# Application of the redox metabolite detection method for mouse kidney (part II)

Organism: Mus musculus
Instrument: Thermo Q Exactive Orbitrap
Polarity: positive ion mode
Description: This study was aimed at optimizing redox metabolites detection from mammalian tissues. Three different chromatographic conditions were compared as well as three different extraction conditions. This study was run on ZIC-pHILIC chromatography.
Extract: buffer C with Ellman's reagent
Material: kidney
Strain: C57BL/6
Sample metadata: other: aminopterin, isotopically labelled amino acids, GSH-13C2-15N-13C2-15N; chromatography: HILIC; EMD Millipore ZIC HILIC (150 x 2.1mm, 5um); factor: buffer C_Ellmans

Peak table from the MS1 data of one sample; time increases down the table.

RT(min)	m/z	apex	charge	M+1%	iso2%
2.95	225.123	2.2e5	-	-	-
2.95	224.075	1.8e5	-	-	-
2.95	261.181	1.6e5	-	-	-
2.95	251.185	1.5e5	-	-	-
2.95	537.166	1.5e5	-	-	-
2.95	477.164	1.5e5	-	-	-
2.95	434.335	1.3e5	-	-	-
2.95	396.311	1.3e5	-	-	-
2.95	162.055	1.2e5	-	-	-
2.98	124.087	8.3e5	-	-	-
2.98	158.081	3.9e5	-	-	-
2.98	204.069	3.6e5	-	-	-
2.98	397.152	3.6e5	-	-	-
2.98	192.069	3.1e5	-	-	-
2.98	247.107	2.4e5	-	-	-
2.98	233.059	1.8e5	-	-	-
2.98	320.243	1.7e5	-	-	-
2.98	240.159	1.6e5	-	-	-
2.98	320.164	1.6e5	-	-	-
2.98	224.065	1.3e5	-	-	-
2.98	239.164	1.1e5	-	-	-
3.00	400.116	9.7e5	1	18	22
3.00	258.070	7.5e5	-	-	-
3.00	298.096	6.6e5	-	-	-
3.00	105.033	5.6e5	-	-	-
3.00	417.021	3.6e5	-	-	-
3.00	144.102	3.5e5	-	-	-
3.00	100.076	2.6e5	-	-	-
3.00	259.201	2.5e5	-	-	-
3.00	190.050	2.5e5	-	-	-
3.00	237.123	2.2e5	-	-	-
3.00	415.043	2.0e5	-	-	-
3.00	296.098	1.4e5	-	-	-
3.00	336.158	1.4e5	-	-	-
3.00	442.037	1.1e5	-	-	-
3.03	214.253	2.4e5	-	-	-
3.03	292.165	2.4e5	-	-	-
3.03	235.913	2.1e5	-	-	-
3.03	213.098	1.5e5	-	-	-
3.05	275.105	3.0e5	-	-	-
3.05	149.013	2.4e5	-	-	-
3.05	284.934	2.1e5	-	-	-
3.05	449.132	1.5e5	-	-	-
3.05	169.097	1.2e5	-	-	-
3.05	483.364	9.7e4	-	-	-
3.08	304.211	5.4e5	-	-	-
3.08	245.149	4.5e5	-	-	-
3.08	433.126	3.5e5	-	-	-
3.08	233.915	2.9e5	-	-	-
3.08	137.071	1.4e5	-	-	-
3.08	241.154	1.1e5	-	-	-
3.08	510.356	1.1e5	-	-	-
3.10	155.081	1.1e6	-	-	-
3.10	146.980	1.1e6	-	-	-
3.10	127.112	7.4e5	-	-	-
3.10	436.160	5.4e5	1	31	-
3.10	167.107	3.3e5	-	-	-
3.10	902.816	3.2e5	-	-	-
3.10	436.342	3.1e5	-	-	-
3.10	103.956	2.5e5	-	-	-
3.10	260.149	2.2e5	-	-	-
3.10	192.138	1.6e5	-	-	-
3.10	901.803	1.6e5	-	-	-
3.10	153.091	1.4e5	-	-	-
3.10	425.159	1.3e5	-	-	-
3.10	226.180	1.2e5	-	-	-
3.10	452.373	1.0e5	-	-	-
3.12	284.196	7.6e5	-	-	-
3.12	407.269	3.3e5	-	-	-
3.12	330.227	3.1e5	-	-	-
3.12	258.170	2.2e5	-	-	-
3.12	236.222	2.2e5	-	-	-
3.12	118.086	2.0e5	-	-	-
3.12	403.063	1.6e5	-	-	-
3.12	374.063	1.5e5	-	-	-
3.12	209.154	1.3e5	-	-	-
3.12	489.397	1.0e5	-	-	-
3.15	123.063	5.4e5	-	-	-
3.15	123.020	4.0e5	-	-	-
3.15	338.180	3.7e5	-	-	-
3.15	304.299	3.3e5	-	-	-
3.15	248.185	2.4e5	-	-	-
3.15	275.160	2.2e5	-	-	-
3.15	178.123	2.1e5	-	-	-
3.15	174.128	1.7e5	-	-	-
3.15	170.118	1.6e5	-	-	-
3.15	313.143	1.4e5	-	-	-
3.15	144.138	1.2e5	-	-	-
3.15	358.980	1.2e5	-	-	-
3.15	162.058	1.1e5	-	-	-
3.17	123.091	8.2e5	-	-	-
3.17	127.050	4.7e5	-	-	-
3.17	253.191	4.3e5	-	-	-
3.17	123.040	2.9e5	-	-	-
3.17	343.136	2.0e5	-	-	-
3.17	214.107	1.7e5	-	-	-
3.17	186.149	1.5e5	-	-	-
3.17	412.209	1.2e5	-	-	-
3.17	327.100	1.1e5	-	-	-
3.17	223.112	9.7e4	-	-	-
